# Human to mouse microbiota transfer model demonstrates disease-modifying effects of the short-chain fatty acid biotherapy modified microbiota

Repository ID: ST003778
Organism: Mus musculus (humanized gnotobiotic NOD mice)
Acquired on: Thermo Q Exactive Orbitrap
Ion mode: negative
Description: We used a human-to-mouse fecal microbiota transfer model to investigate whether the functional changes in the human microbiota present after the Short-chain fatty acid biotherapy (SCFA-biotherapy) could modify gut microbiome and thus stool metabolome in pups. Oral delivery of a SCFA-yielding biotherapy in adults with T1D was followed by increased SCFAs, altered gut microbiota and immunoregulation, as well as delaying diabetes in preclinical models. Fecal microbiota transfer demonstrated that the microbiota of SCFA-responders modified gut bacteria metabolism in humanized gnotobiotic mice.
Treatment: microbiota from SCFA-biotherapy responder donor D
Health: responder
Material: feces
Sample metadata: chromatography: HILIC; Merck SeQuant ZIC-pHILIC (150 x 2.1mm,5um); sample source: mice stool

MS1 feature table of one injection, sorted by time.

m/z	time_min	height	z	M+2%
269.1140	7.91	8.5e5	-	-
134.0470	7.91	7.1e5	-	-
179.0823	7.91	6.9e5	-	-
318.1667	7.91	6.8e5	-	-
271.0953	7.91	4.4e5	-	-
283.0247	7.91	4.2e5	-	-
265.0705	7.91	3.5e5	-	-
363.1446	7.92	1.0e6	-	-
609.2630	7.92	9.6e5	-	-
168.9990	7.92	9.2e5	-	-
109.0404	7.92	7.8e5	-	-
261.0976	7.92	6.9e5	-	-
274.1406	7.92	6.8e5	-	-
286.1291	7.92	6.3e5	-	-
233.0451	7.92	5.1e5	-	-
285.1099	7.92	4.9e5	-	-
251.0764	7.92	4.5e5	-	-
165.0699	7.94	2.7e6	-	-
187.1085	7.94	2.2e6	-	-
240.0597	7.94	1.1e6	-	-
229.0350	7.94	9.8e5	-	-
243.0505	7.94	6.9e5	-	-
347.1451	7.94	6.5e5	-	-
328.1029	7.94	6.3e5	-	-
267.0983	7.94	5.0e5	-	-
301.1064	7.94	4.5e5	-	-
248.0566	7.94	4.1e5	-	-
431.1186	7.96	1.4e6	-	-
288.1557	7.96	1.1e6	-	-
234.0879	7.96	8.6e5	-	-
151.0068	7.96	6.9e5	-	-
179.0435	7.96	6.2e5	-	-
382.1133	7.96	5.8e5	-	-
349.1517	7.97	1.3e6	-	-
253.1078	7.97	1.2e6	-	-
262.0854	7.97	1.0e6	-	-
256.2359	7.97	7.4e5	-	-
195.0769	7.97	6.9e5	-	-
349.0015	7.97	6.2e5	-	-
166.0445	7.97	5.5e5	-	-
112.0401	7.97	5.3e5	-	-
457.3671	7.97	5.1e5	-	-
227.0756	7.97	5.1e5	-	-
358.1976	7.97	5.0e5	-	-
158.0588	7.97	4.6e5	-	-
188.1289	7.97	4.6e5	-	-
258.0618	7.97	3.8e5	-	-
554.1394	7.99	3.0e6	-	-
301.0558	7.99	2.6e6	-	-
333.0964	7.99	1.1e6	-	-
397.1716	7.99	9.9e5	-	-
201.0224	7.99	8.3e5	-	-
359.1451	7.99	8.2e5	-	-
267.1459	7.99	6.9e5	-	-
257.1140	7.99	6.2e5	-	-
196.0280	7.99	6.0e5	-	-
326.0880	7.99	5.4e5	-	-
329.1823	7.99	5.0e5	-	-
361.1609	7.99	4.8e5	-	-
85.0292	7.99	4.7e5	-	-
194.0487	8.00	2.7e6	-	-
193.0979	8.00	1.6e6	-	-
125.8996	8.00	1.0e6	-	-
282.2516	8.00	5.7e5	-	-
163.0398	8.00	5.3e5	-	-
281.1132	8.00	5.1e5	-	-
328.0854	8.02	2.9e6	-	-
139.0034	8.02	1.1e6	-	-
221.0122	8.02	1.0e6	-	-
277.2170	8.02	5.9e5	-	-
333.0281	8.02	5.8e5	-	-
266.0894	8.02	4.9e5	-	-
119.0347	8.02	4.7e5	-	-
185.0816	8.02	3.9e5	-	-
272.0758	8.03	2.7e6	-	-
299.0705	8.03	2.2e6	1	-
190.0689	8.03	2.1e6	-	-
169.0174	8.03	2.0e6	-	-
173.0816	8.03	1.2e6	-	-
461.1074	8.03	1.0e6	-	-
280.0941	8.03	7.8e5	-	-
366.1182	8.03	5.6e5	-	-
368.1341	8.03	5.1e5	-	-
287.1252	8.03	4.4e5	-	-
133.0503	8.03	4.4e5	-	-
350.1238	8.03	4.0e5	-	-
293.1141	8.03	3.5e5	-	-
238.0350	8.05	2.0e6	-	-
199.0720	8.05	9.9e5	-	-
282.0285	8.05	7.4e5	-	-
283.2640	8.05	6.3e5	-	-
117.0191	8.05	5.7e5	-	-
285.0970	8.05	5.6e5	-	-
172.0400	8.05	4.6e5	-	-
375.1553	8.05	4.5e5	-	-
377.1346	8.05	4.5e5	-	-
393.1870	8.05	3.9e5	-	-
311.0765	8.06	2.0e6	-	-
280.2360	8.06	1.0e6	-	-
131.0372	8.06	8.4e5	-	-
389.1235	8.06	5.4e5	-	-
284.1607	8.06	5.0e5	-	-
174.0971	8.06	4.7e5	-	-
144.0451	8.08	2.9e6	-	-
123.9018	8.08	1.5e6	-	-
152.9861	8.08	9.4e5	-	-
217.0910	8.08	8.4e5	-	-
421.1837	8.08	5.9e5	-	-
247.0711	8.08	5.2e5	-	-
265.0705	8.08	3.6e5	-	-
212.0326	8.09	2.4e6	-	-
675.3877	8.09	1.3e6	1	-
361.1282	8.09	1.1e6	-	-
374.1564	8.09	5.6e5	-	-
227.0924	8.09	5.0e5	-	-
157.0139	8.09	4.9e5	-	-
210.0428	8.09	4.2e5	-	-
241.1189	8.09	3.6e5	-	-
297.0610	8.11	8.5e5	-	-
359.0962	8.11	6.4e5	-	-
337.1399	8.11	6.3e5	-	-
305.6139	8.11	5.7e5	-	-
207.0766	8.11	5.0e5	-	-
118.9806	8.11	4.9e5	-	-
218.1219	8.11	4.7e5	-	-
403.1230	8.11	4.5e5	-	-
293.1503	8.11	3.8e5	-	-
153.0190	8.11	3.7e5	-	-
320.1130	8.11	3.7e5	-	-
214.0717	8.12	3.4e6	-	-
184.1088	8.12	3.4e6	-	-
207.0388	8.12	7.8e5	-	-
179.0695	8.12	6.7e5	-	-
339.0715	8.12	6.0e5	-	-
211.0080	8.12	5.5e5	-	-
271.1299	8.12	5.1e5	-	-
205.0350	8.12	5.1e5	-	-
240.0502	8.12	4.7e5	-	-
301.1654	8.12	3.7e5	-	-
250.0830	8.12	3.3e5	-	-
237.1240	8.14	9.2e5	-	-
260.0767	8.14	6.7e5	-	-
373.1137	8.14	4.5e5	-	-
341.1469	8.15	2.7e6	-	-
255.0879	8.15	2.6e6	-	-
364.1630	8.15	1.4e6	-	-
245.0121	8.15	1.1e6	-	-
528.2296	8.15	4.3e5	-	-
293.0665	8.15	4.0e5	-	-
615.3901	8.15	4.0e5	-	-
301.0366	8.15	3.9e5	-	-
259.1299	8.15	3.4e5	-	-
285.1701	8.15	3.3e5	-	-
209.0019	8.15	3.2e5	-	-
206.0124	8.17	2.5e6	-	-
610.2335	8.17	6.5e5	-	-
351.1811	8.17	5.0e5	-	-
162.0558	8.18	1.4e6	-	-
216.0595	8.18	1.2e6	-	-
381.1917	8.18	9.1e5	-	-
258.0621	8.18	6.9e5	-	-
321.1450	8.18	6.4e5	-	-
180.0300	8.18	4.4e5	-	-
353.1343	8.18	3.9e5	-	-
183.0773	8.18	3.6e5	-	-
123.0562	8.18	3.2e5	-	-
242.0665	8.20	3.1e6	-	-
114.0684	8.20	2.7e6	-	-
218.0125	8.20	8.8e5	-	-
311.1042	8.20	7.8e5	-	-
247.0604	8.20	7.5e5	-	-
232.0468	8.20	7.5e5	-	-
166.0534	8.20	5.1e5	-	-
412.1833	8.20	5.1e5	-	-
309.1091	8.20	5.0e5	-	-
108.0453	8.20	4.3e5	-	-
296.6166	8.20	4.2e5	-	-
164.0351	8.20	3.8e5	-	-
248.0924	8.20	3.6e5	-	-
135.0561	8.20	3.6e5	-	-
371.0970	8.20	3.5e5	-	-
202.0716	8.21	2.2e6	-	-
614.3910	8.21	1.5e6	-	-
394.1137	8.21	4.6e5	-	-
300.1213	8.21	4.0e5	-	-
152.0715	8.23	8.0e5	-	-
109.0292	8.23	6.0e5	-	-
114.5700	8.23	5.1e5	-	-
154.9806	8.23	4.6e5	-	-
211.0975	8.23	4.6e5	-	-
266.1029	8.23	4.4e5	-	-
464.1765	8.23	4.4e5	-	-
237.0877	8.23	4.4e5	-	-
335.1237	8.23	4.0e5	-	-
293.1143	8.23	3.8e5	-	-
403.1494	8.23	3.7e5	-	-
176.0749	8.24	2.4e6	-	-
211.0278	8.24	1.0e6	-	-
286.0576	8.24	7.4e5	-	-
209.0817	8.24	5.6e5	-	-
306.0981	8.24	4.3e5	-	-
380.1349	8.24	3.5e5	-	-
329.1348	8.26	4.7e5	-	-
242.2205	8.26	3.7e5	-	-
222.1245	8.27	8.4e5	-	-
123.0449	8.27	6.0e5	-	-
234.0768	8.27	5.4e5	-	-
282.0616	8.27	4.4e5	-	-
252.0989	8.27	3.6e5	-	-
167.0346	8.29	1.8e6	-	-
333.1336	8.29	1.8e6	1	-
168.0300	8.29	9.1e5	-	-
276.1092	8.29	6.6e5	-	-
239.0920	8.29	5.4e5	-	-
332.0981	8.29	4.8e5	-	-
123.0323	8.29	4.1e5	-	-
145.0140	8.30	2.7e6	-	-
131.0823	8.30	1.4e6	-	-
163.0068	8.30	1.0e6	-	-
331.0820	8.30	7.6e5	-	-
350.1833	8.30	6.2e5	-	-
239.0669	8.30	4.5e5	-	-
342.1494	8.30	4.5e5	-	-
308.0776	8.30	4.2e5	-	-
260.9586	8.32	7.8e5	-	-
152.0351	8.32	7.1e5	-	-
258.9607	8.32	6.9e5	-	-
399.0819	8.32	4.9e5	-	-
236.0230	8.32	4.0e5	-	-
127.0034	8.32	3.9e5	-	-
350.1249	8.32	3.6e5	-	-
379.1758	8.33	8.7e5	-	-
286.1291	8.33	5.4e5	-	-
267.0177	8.33	4.7e5	-	-
215.1032	8.33	4.6e5	-	-
161.0587	8.33	4.0e5	-	-
141.0191	8.35	1.7e6	-	-
126.0671	8.35	9.0e5	-	-
197.0564	8.35	8.0e5	-	-
258.0437	8.35	7.1e5	-	-
350.0717	8.35	6.0e5	-	-
271.0940	8.35	5.2e5	-	-
348.1197	8.36	1.6e6	-	-
371.0609	8.36	7.5e5	-	-
131.0711	8.36	5.5e5	-	-
580.1374	8.36	4.5e5	-	-
136.0401	8.36	4.4e5	-	-
414.1400	8.36	4.1e5	-	-
437.1569	8.36	3.8e5	-	-
344.1823	8.36	3.4e5	-	-
202.0511	8.36	3.2e5	-	-
480.2179	8.38	5.7e5	-	-
231.0983	8.39	1.0e6	-	-
224.0667	8.39	5.4e5	-	-
497.0960	8.39	3.8e5	-	-
219.1233	8.39	3.2e5	-	-
289.0639	8.41	1.7e6	2	-
175.0609	8.41	1.1e6	-	-
171.0660	8.41	6.2e5	-	-
169.0140	8.41	5.9e5	-	-
373.1139	8.41	3.7e5	-	-
216.0509	8.42	2.4e6	-	-
288.0811	8.42	6.0e5	-	-
237.0766	8.42	3.7e5	-	-
248.0582	8.42	3.2e5	-	-
201.0402	8.44	2.8e6	-	-
183.0296	8.44	1.3e6	-	-
181.0979	8.44	7.5e5	-	-
191.0921	8.44	4.4e5	-	-
258.1452	8.45	1.9e6	-	-
399.1012	8.45	1.6e6	-	-
180.0663	8.45	1.5e6	-	-
155.0711	8.45	8.4e5	-	-
110.0245	8.45	3.8e5	-	-
323.0978	8.47	9.1e5	-	-
99.0085	8.47	4.9e5	-	-
303.1442	8.47	3.4e5	-	-
314.1367	8.48	1.6e6	-	-
243.0981	8.48	9.8e5	-	-
315.1675	8.48	5.6e5	-	-
276.0982	8.48	5.4e5	-	-
489.1980	8.48	5.1e5	-	-
220.0283	8.48	4.3e5	-	-
253.1191	8.48	3.8e5	-	-
158.0456	8.50	8.4e5	-	-
359.1148	8.50	7.7e5	-	-
111.0449	8.50	3.3e5	-	-
302.0811	8.51	1.7e6	-	-
563.1506	8.51	1.4e6	1	-
167.0458	8.51	7.4e5	-	-
267.1236	8.51	6.0e5	-	-
181.9950	8.51	5.2e5	-	-
191.0825	8.51	4.3e5	-	-
400.1020	8.51	3.9e5	-	-
367.1511	8.51	3.8e5	-	-
272.0599	8.51	3.8e5	-	-
283.0639	8.53	3.4e6	2	-
295.1294	8.53	2.1e6	-	-
249.0876	8.53	1.8e6	-	-
340.1024	8.53	8.5e5	-	-
136.9912	8.53	8.3e5	-	-
338.1237	8.53	4.1e5	-	-
253.0829	8.53	4.0e5	-	-
366.1188	8.53	3.8e5	-	-
192.0664	8.54	1.9e6	-	-
190.0725	8.54	1.3e6	-	-
178.0507	8.54	1.1e6	-	-
278.1024	8.54	6.2e5	-	-
233.0122	8.54	4.9e5	-	-
309.1454	8.54	4.1e5	-	-
159.0661	8.54	3.8e5	-	-
327.0714	8.54	3.7e5	-	-
329.1826	8.54	3.3e5	-	-
113.0606	8.54	3.3e5	-	-
206.9966	8.56	1.6e6	-	-
221.0123	8.56	1.1e6	-	-
242.0776	8.56	6.6e5	-	-
248.0781	8.56	5.8e5	-	-
287.1254	8.56	4.6e5	-	-
210.0406	8.56	3.9e5	-	-
251.0558	8.57	2.2e6	-	-
111.0086	8.57	5.6e5	-	-
313.0919	8.57	5.4e5	-	-
246.0446	8.57	3.8e5	-	-
282.1455	8.57	3.6e5	-	-
114.0558	8.59	1.3e6	-	-
329.0863	8.59	3.3e5	-	-
356.0936	8.60	5.5e5	-	-
235.1187	8.60	5.2e5	-	-
129.0556	8.60	4.9e5	-	-
319.1296	8.60	4.7e5	-	-
244.0464	8.60	3.7e5	-	-
130.0507	8.60	3.2e5	-	-
244.1296	8.62	2.2e6	-	-
248.1035	8.62	2.1e6	-	-
371.1574	8.62	1.7e6	-	-
188.0286	8.62	7.2e5	-	-
116.0503	8.62	5.9e5	-	-
132.0664	8.62	5.5e5	-	-
278.0878	8.62	4.2e5	-	-
414.0863	8.62	4.0e5	-	-
125.0242	8.63	3.0e6	-	-
156.0665	8.63	1.6e6	-	-
156.0300	8.63	1.0e6	-	-
262.1207	8.63	8.5e5	-	-
210.0157	8.63	6.8e5	-	-
333.1087	8.63	4.4e5	-	-
439.1714	8.63	4.1e5	-	-
269.0777	8.63	4.0e5	-	-
345.1782	8.63	3.8e5	-	-
617.7637	8.63	3.7e5	-	-
96.9696	8.63	3.5e5	-	-
128.0351	8.65	2.3e6	-	-
163.0399	8.65	1.3e6	-	-
313.1405	8.65	4.3e5	-	-
336.1675	8.65	4.2e5	-	-
139.0511	8.65	4.1e5	-	-
243.0429	8.66	1.4e6	-	-
375.1299	8.66	5.6e5	-	-
261.0618	8.66	5.4e5	-	-
342.1308	8.66	5.3e5	-	-
227.0227	8.66	5.2e5	-	-
288.0551	8.66	4.1e5	-	-
421.1326	8.66	3.9e5	-	-
359.1458	8.66	3.7e5	-	-
137.0353	8.68	3.3e5	-	-
287.0924	8.70	1.2e6	-	-
350.1461	8.70	5.1e5	-	-
290.0668	8.70	5.0e5	-	-
247.0392	8.70	4.6e5	-	-
325.1397	8.70	4.3e5	-	-
249.0615	8.70	3.8e5	-	-
123.0086	8.70	3.5e5	-	-
156.0776	8.71	2.2e6	-	-
198.0406	8.71	1.1e6	-	-
162.0771	8.71	8.4e5	-	-
317.1141	8.71	7.7e5	-	-
220.1184	8.71	5.6e5	-	-
140.0351	8.71	5.2e5	-	-
617.2618	8.71	4.8e5	-	-
132.0123	8.71	3.4e5	-	-
237.0877	8.71	3.3e5	-	-
202.1082	8.73	2.9e6	1	-
139.0398	8.73	2.0e6	-	-
218.0667	8.73	1.6e6	-	-
134.0470	8.73	1.3e6	-	-
191.0017	8.73	1.2e6	-	-
357.1188	8.73	6.6e5	-	-
117.0191	8.73	5.4e5	-	-
410.1459	8.73	5.0e5	-	-
212.1038	8.73	4.6e5	-	-
351.1551	8.73	4.2e5	-	-
285.1324	8.73	3.9e5	-	-
195.1138	8.73	3.6e5	-	-
238.1083	8.73	3.5e5	-	-
398.1679	8.74	8.9e5	-	-
157.0505	8.74	8.9e5	-	-
170.0820	8.74	6.5e5	-	-
100.0402	8.74	5.0e5	-	-
221.0564	8.74	3.7e5	-	-
